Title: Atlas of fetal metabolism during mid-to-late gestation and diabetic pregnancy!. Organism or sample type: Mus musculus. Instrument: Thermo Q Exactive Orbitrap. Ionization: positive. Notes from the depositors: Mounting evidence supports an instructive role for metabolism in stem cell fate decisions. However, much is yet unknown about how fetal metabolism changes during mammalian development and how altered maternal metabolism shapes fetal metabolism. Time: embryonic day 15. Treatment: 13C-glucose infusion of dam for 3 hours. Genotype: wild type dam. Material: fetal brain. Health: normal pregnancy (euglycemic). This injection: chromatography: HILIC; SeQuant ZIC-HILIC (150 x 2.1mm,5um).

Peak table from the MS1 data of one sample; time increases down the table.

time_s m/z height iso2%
1296 239.9309 4.9e3 -
1296 185.1530 4.3e3 -
1299 212.1025 5.0e4 -
1299 199.9951 1.8e4 -
1299 212.0513 1.4e4 -
1299 262.9369 7.5e3 -
1299 198.0158 4.8e3 -
1299 101.0597 4.7e3 -
1299 214.9382 4.5e3 -
1299 304.9532 4.4e3 -
1303 274.9925 2.7e4 -
1303 281.9691 7.2e3 -
1303 256.9822 7.1e3 -
1303 165.0699 6.9e3 -
1303 306.9269 6.3e3 -
1303 206.1381 4.9e3 -
1303 316.9893 4.8e3 -
1303 172.1688 4.2e3 -
1303 221.0730 3.8e3 -
1306 273.9586 6.1e4 -
1306 212.1266 6.0e4 -
1306 212.1743 4.3e4 -
1306 143.0696 6.3e3 -
1306 138.0700 5.7e3 -
1306 254.0623 4.5e3 -
1306 169.0964 4.1e3 -
1306 264.9325 3.9e3 -
1310 119.0393 1.3e5 -
1310 250.9929 3.8e4 -
1310 212.0103 3.3e4 -
1310 124.0965 2.9e4 -
1310 233.9666 1.7e4 -
1310 120.0233 1.7e4 -
1310 139.0288 1.4e4 -
1310 247.9817 1.3e4 -
1310 260.9963 9.3e3 -
1310 203.9928 8.8e3 -
1310 217.9488 7.6e3 -
1310 180.0858 5.9e3 -
1310 251.9923 4.3e3 -
1310 96.0237 3.9e3 -
1310 255.2306 3.6e3 -
1313 197.0161 8.1e4 -
1313 156.0020 1.3e4 -
1313 359.9201 8.8e3 -
1313 140.0206 6.9e3 -
1313 437.9227 5.9e3 -
1313 232.1169 5.3e3 -
1313 138.0544 4.8e3 -
1313 125.0191 4.6e3 -
1313 447.3442 4.4e3 -
1316 212.1355 1.9e4 -
1316 269.0032 1.6e4 -
1316 162.0446 1.5e4 -
1316 196.9661 1.2e4 -
1316 337.9388 7.4e3 -
1316 171.1198 4.4e3 -
1316 141.0652 4.2e3 -
1316 298.9202 4.2e3 -
1320 195.9821 3.6e4 -
1320 199.9792 1.0e4 -
1320 115.0752 7.8e3 -
1320 171.0875 5.4e3 -
1320 115.0945 4.3e3 -
1320 216.1585 4.2e3 -
1320 272.2569 3.8e3 -
1323 164.0662 1.2e5 -
1323 180.0436 3.2e4 -
1323 215.9726 1.5e4 -
1323 212.1137 1.2e4 -
1323 288.1942 4.9e3 -
1323 312.9985 4.8e3 -
1327 212.1291 6.2e4 -
1327 157.0278 1.5e4 -
1327 178.9679 1.4e4 -
1327 168.0430 1.3e4 -
1327 282.9716 1.3e4 -
1327 124.0407 8.8e3 -
1327 325.9589 7.0e3 -
1327 259.9616 6.3e3 -
1327 164.0240 5.6e3 -
1327 263.9594 4.8e3 -
1327 419.8899 4.3e3 -
1327 260.9418 4.2e3 -
1330 173.0162 3.0e4 -
1330 375.9233 6.2e3 -
1334 174.0002 2.7e4 -
1334 95.0397 1.3e4 -
1334 277.9561 1.1e4 -
1334 341.9361 5.9e3 -
1334 275.9554 4.8e3 -
1334 151.0859 4.6e3 -
1337 121.0186 2.8e4 -
1337 251.9769 2.3e4 -
1337 262.1231 4.0e3 -
1337 221.0731 3.9e3 -
1341 419.9130 7.4e3 -
1341 219.9702 7.3e3 -
1341 188.0236 6.5e3 -
1341 174.0754 5.4e3 -
1341 271.0889 5.0e3 -
1341 415.9140 4.1e3 -
1341 129.0906 4.1e3 -
1341 204.0858 3.4e3 -
1344 182.0229 6.7e4 -
1344 195.9763 2.0e4 -
1344 216.0470 1.3e4 -
1344 198.0961 8.0e3 -
1344 403.9357 7.7e3 -
1344 155.9895 6.9e3 -
1344 127.0750 3.6e3 -
1347 212.1262 6.5e4 -
1347 163.0322 1.5e4 -
1347 118.0999 5.7e3 -
1347 187.1069 5.7e3 -
1347 142.0512 5.3e3 -
1347 159.1010 5.3e3 -
1347 445.0528 4.4e3 -
1351 166.0455 7.4e4 -
1351 97.9914 4.1e4 -
1351 166.0637 1.9e4 -
1351 245.0188 7.0e3 -
1351 141.1016 5.4e3 -
1351 284.9866 4.5e3 -
1351 178.0985 4.5e3 -
1351 230.1738 4.3e3 -
1351 152.0700 4.2e3 -
1351 112.0504 4.0e3 -
1354 135.0662 4.8e4 -
1354 114.0773 1.8e4 -
1354 140.9965 1.7e4 -
1354 335.9051 5.5e3 -
1358 139.0173 1.4e5 -
1358 212.0588 6.1e4 -
1358 141.0503 4.8e4 -
1358 122.0060 4.0e4 -
1358 212.0101 3.7e4 -
1358 96.9574 1.7e4 -
1358 197.0082 1.4e4 -
1358 239.9630 1.2e4 -
1358 125.0375 1.1e4 -
1358 124.0408 9.0e3 -
1358 200.9312 8.5e3 -
1358 116.0017 7.3e3 -
1358 220.9184 6.9e3 -
1358 124.0035 5.9e3 -
1358 138.0545 5.0e3 -
1358 183.0972 4.8e3 -
1361 202.9208 4.9e4 -
1361 137.9833 4.8e4 -
1361 186.9433 4.7e4 15
1361 120.9720 4.1e4 -
1361 162.9283 4.1e4 -
1361 203.9549 3.2e4 -
1361 136.9493 2.4e4 -
1361 274.0556 2.3e4 -
1361 290.0331 2.1e4 -
1361 291.0671 2.1e4 -
1361 275.0896 2.0e4 -
1361 226.9353 1.9e4 -
1361 304.9353 9.9e3 -
1361 356.0040 8.7e3 -
1361 260.9108 7.8e3 -
1361 182.0281 6.0e3 -
1364 126.0522 1.9e4 -
1364 202.0677 1.3e4 -
1364 296.0499 1.2e4 -
1364 166.9742 1.2e4 -
1364 234.9168 1.1e4 -
1368 212.1288 7.2e4 -
1368 212.1046 6.4e4 -
1368 256.0577 4.1e4 -
1368 374.9014 2.4e4 -
1368 212.1077 2.2e4 -
1368 394.3508 2.0e4 -
1368 418.8910 2.0e4 -
1368 438.3765 1.9e4 -
1371 432.2359 1.2e5 -
1371 212.0835 7.7e4 -
1371 329.0033 5.3e4 -
1371 212.0132 5.0e4 -
1371 295.2365 4.9e4 -
1371 304.2466 4.8e4 -
1371 332.2778 4.8e4 -
1371 351.9355 3.6e4 -
1371 346.9801 3.2e4 -
1371 212.0804 2.8e4 -
1371 375.9355 2.3e4 -
1371 249.1842 2.0e4 -
1371 378.8986 2.0e4 -
1371 219.0979 2.0e4 -
1371 350.3247 2.0e4 -
1371 212.0324 2.0e4 -
1371 284.1953 1.8e4 -
1371 212.0744 1.8e4 -
1371 299.2567 1.7e4 -
1371 173.1278 1.5e4 -
1371 255.2308 1.4e4 -
1371 452.8795 1.4e4 -
1371 122.0809 1.4e4 -
1371 313.9816 1.4e4 -
1371 408.3668 1.4e4 -
1371 212.1107 1.3e4 -
1371 293.2208 1.3e4 -
1371 318.9371 1.3e4 -
1371 287.2202 1.2e4 -
1371 316.1865 1.2e4 -
1371 364.3400 1.1e4 -
1371 283.2617 1.1e4 -
1371 311.9432 1.0e4 -
1371 380.3352 1.0e4 -
1371 344.0327 8.9e3 -
1371 239.1273 8.9e3 -
1371 366.2082 7.4e3 -
1374 290.2675 1.7e5 -
1374 149.0227 1.6e5 -
1374 447.9124 1.2e5 -
1374 278.2101 1.0e5 -
1374 449.9095 9.7e4 -
1374 430.8859 9.3e4 -
1374 432.8831 7.7e4 -
1374 212.0858 7.7e4 -
1374 212.0619 7.6e4 -
1374 415.2093 7.2e4 -
1374 445.9155 6.4e4 -
1374 327.0064 5.5e4 -
1374 205.0851 5.1e4 -
1374 405.1975 5.1e4 -
1374 428.8890 5.0e4 -
1374 451.9065 4.5e4 -
1374 190.0491 4.5e4 -
1374 258.2415 4.2e4 -
1374 315.2514 3.9e4 -
1374 288.2518 3.6e4 -
1374 318.2986 3.5e4 -
1374 223.0954 3.4e4 -
1374 244.2258 3.4e4 -
1374 258.2051 3.3e4 -
1374 434.8797 3.2e4 -
1374 330.2158 3.0e4 -
1374 212.1163 2.9e4 -
1374 353.2643 2.9e4 -
1374 222.1480 2.6e4 -
1374 381.2954 2.6e4 -
1374 267.2051 2.5e4 -
1374 216.1950 2.4e4 -
1374 186.1481 2.3e4 -
1374 313.1886 2.2e4 -
1374 286.2727 2.0e4 -
1374 316.2830 2.0e4 -
1374 162.1118 1.9e4 -
1374 177.1267 1.9e4 -
1374 353.2051 1.9e4 -
1374 331.0004 1.8e4 -
1374 212.0775 1.7e4 -
1374 376.3399 1.6e4 -
1374 193.1579 1.6e4 -
1374 306.2985 1.6e4 -
1374 373.9432 1.6e4 -
1374 348.3089 1.5e4 -
1374 246.1952 1.5e4 -
1374 370.9801 1.5e4 -
1374 230.2103 1.4e4 -
1374 234.1843 1.4e4 -
1374 242.2102 1.4e4 -
1374 243.1366 1.4e4 -
1374 257.2208 1.3e4 -
1374 201.1842 1.3e4 -
1374 240.1949 1.3e4 -
1374 294.2048 1.2e4 -
1374 91.0538 1.2e4 -
1374 209.1891 1.2e4 -
1374 232.1896 1.1e4 -
1374 241.2153 1.1e4 -
1374 163.0746 1.1e4 -
1374 251.1264 1.1e4 -
1374 179.1059 1.0e4 -
1374 268.1893 9.7e3 -
1374 267.1705 9.6e3 -
1374 453.9006 9.6e3 -
1374 188.1638 9.6e3 -
1374 221.0161 9.3e3 -
1374 270.2414 9.2e3 -
1374 225.1839 8.8e3 -
1374 209.1527 8.8e3 -
1374 190.1431 7.7e3 -
1378 400.2422 2.1e5 -
1378 238.1790 1.3e5 -
1378 250.1790 1.1e5 -
1378 117.0697 1.0e5 -
1378 383.2156 9.1e4 -
1378 158.1533 7.6e4 -
1378 200.1637 4.8e4 -
1378 272.2570 4.7e4 -
1378 330.1682 4.7e4 -
1378 200.2001 4.6e4 -
1378 214.1791 3.8e4 -
1378 300.2881 3.7e4 -
1378 186.1845 3.6e4 -
1378 406.2202 3.6e4 -
1378 224.1999 3.4e4 -
1378 231.1153 3.1e4 -
1378 256.2257 3.0e4 -
1378 180.1011 2.8e4 -
1378 370.2317 2.8e4 -
1378 211.1685 2.7e4 -
1378 214.2157 2.6e4 -
1378 297.1582 2.4e4 -
1378 680.4771 2.4e4 -
1378 225.1949 2.4e4 -
1378 86.0603 2.2e4 -
1378 212.0531 2.2e4 -
1378 355.3662 2.2e4 -
1378 198.1845 2.1e4 -
1378 226.1788 1.8e4 -
1378 262.2365 1.8e4 -
1378 166.0856 1.8e4 -
1378 310.1995 1.7e4 -
1378 336.3243 1.7e4 -
1378 227.1993 1.7e4 -
1378 335.1558 1.7e4 -
1378 251.1744 1.6e4 -
1378 194.1530 1.6e4 -
1378 545.9962 1.6e4 -
1378 161.0954 1.6e4 -
1378 174.1483 1.5e4 -
1378 144.1377 1.5e4 -
1378 269.1844 1.4e4 -
1378 328.2003 1.3e4 -
1378 336.1788 1.3e4 -
1378 201.1587 1.3e4 -
1378 270.2778 1.2e4 -
1378 223.1680 1.1e4 -
1378 253.1898 1.1e4 -
1378 236.1630 1.0e4 -
1378 170.1533 1.0e4 -
1378 212.1635 9.4e3 -
1378 421.1713 9.3e3 -
1378 331.1997 8.3e3 -
1378 115.0945 6.9e3 -
1381 338.3398 1.8e5 -
1381 249.1949 1.3e5 8
1381 256.2622 1.2e5 -
1381 228.2311 7.5e4 -
1381 236.0725 7.1e4 -
1381 112.0868 5.4e4 -
1381 210.1845 4.8e4 -
1381 172.1688 4.7e4 -
1381 188.9569 4.7e4 -
1381 220.1685 4.6e4 -
1381 190.9565 4.5e4 -
1381 212.1772 4.5e4 -
1381 181.1327 3.9e4 -
1381 151.0860 3.1e4 -
1381 227.2108 2.5e4 -
1381 241.0846 2.4e4 -
1381 242.2465 2.3e4 -
1381 261.1582 2.1e4 -
1381 219.0464 1.9e4 -
1381 230.1165 1.8e4 -
1381 156.1377 1.7e4 -
1381 284.2933 1.7e4 -
1381 400.8856 1.7e4 -
1381 165.1016 1.7e4 -
1381 223.1794 1.6e4 -
1381 226.1214 1.4e4 -
1381 433.3546 1.4e4 -
1381 154.1220 1.3e4 -
1381 168.1376 1.1e4 -
1381 179.1171 1.0e4 -
1381 247.1790 9.5e3 -
1381 212.0683 9.4e3 -
1381 166.1220 9.2e3 -
1381 119.0852 7.9e3 -
1381 185.1276 7.0e3 -
1384 169.1328 6.8e4 -
1384 236.1998 2.8e4 -
1384 250.9865 1.9e4 -
1384 391.9583 1.5e4 -
1384 162.0907 1.5e4 -
1384 396.9140 1.4e4 -
1384 614.5682 8.0e3 -
1387 220.1321 1.1e5 -
1387 202.1218 1.0e5 -
1387 181.1691 2.0e4 -
1387 132.0763 1.9e4 -
1387 195.1848 1.9e4 -
1387 226.1581 1.8e4 -
1387 139.1224 1.0e4 -
1391 158.0958 2.4e4 -
1391 195.1123 1.1e4 -
1391 219.1482 9.0e3 -
1391 313.3194 8.8e3 -
1394 218.2104 7.1e4 -
1394 122.0597 4.9e4 -
1394 184.1688 1.7e4 -
1394 144.0802 1.7e4 -
1394 171.0881 7.7e3 -
1394 308.0893 5.8e3 -
1394 285.2885 5.7e3 -
